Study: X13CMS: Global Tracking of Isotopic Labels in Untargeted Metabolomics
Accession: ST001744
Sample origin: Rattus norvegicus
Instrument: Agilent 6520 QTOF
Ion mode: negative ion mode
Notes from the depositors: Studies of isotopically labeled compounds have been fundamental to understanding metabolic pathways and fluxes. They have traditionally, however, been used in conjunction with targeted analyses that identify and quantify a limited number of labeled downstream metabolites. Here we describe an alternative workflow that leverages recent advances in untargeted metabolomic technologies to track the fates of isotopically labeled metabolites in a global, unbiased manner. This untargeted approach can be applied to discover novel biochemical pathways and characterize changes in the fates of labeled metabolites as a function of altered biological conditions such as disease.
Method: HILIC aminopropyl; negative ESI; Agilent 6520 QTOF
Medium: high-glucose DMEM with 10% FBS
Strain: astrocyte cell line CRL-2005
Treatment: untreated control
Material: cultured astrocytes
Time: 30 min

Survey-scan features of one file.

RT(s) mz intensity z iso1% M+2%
1123 417.036 4.6e3 - - -
1123 725.955 3.9e3 - - -
1123 253.031 3.4e3 - - -
1123 762.830 2.9e3 - - -
1123 461.992 2.9e3 - - -
1123 482.895 2.9e3 - - -
1123 659.904 2.6e3 - - -
1123 823.894 2.6e3 - - -
1123 543.992 2.6e3 - - -
1124 423.092 4.1e3 - - -
1124 192.067 2.6e3 - - -
1124 857.855 2.3e3 - - -
1124 879.868 2.3e3 - - -
1125 561.972 4.6e3 - - -
1125 272.016 3.9e3 - - -
1125 701.907 3.1e3 - - -
1125 739.903 3.0e3 - - -
1125 379.988 2.8e3 - - -
1125 741.904 2.8e3 - - -
1125 799.880 2.6e3 - - -
1125 758.830 2.6e3 - - -
1125 567.007 2.3e3 - - -
1126 620.855 5.9e3 - - -
1126 678.814 4.5e3 - - -
1126 518.018 4.1e3 - - -
1126 596.811 3.5e3 - - -
1126 400.891 3.2e3 - - -
1126 676.818 3.2e3 - - -
1126 485.034 2.7e3 - - -
1126 437.945 2.6e3 - - -
1126 260.009 2.6e3 - - -
1126 775.065 2.5e3 - - -
1126 843.869 2.5e3 - - -
1127 238.030 8.3e3 - - -
1127 774.035 5.0e3 - - -
1127 538.853 5.0e3 - - -
1127 435.948 3.7e3 - - -
1127 506.012 3.7e3 - - -
1127 454.852 2.9e3 - - -
1127 736.777 2.7e3 - - -
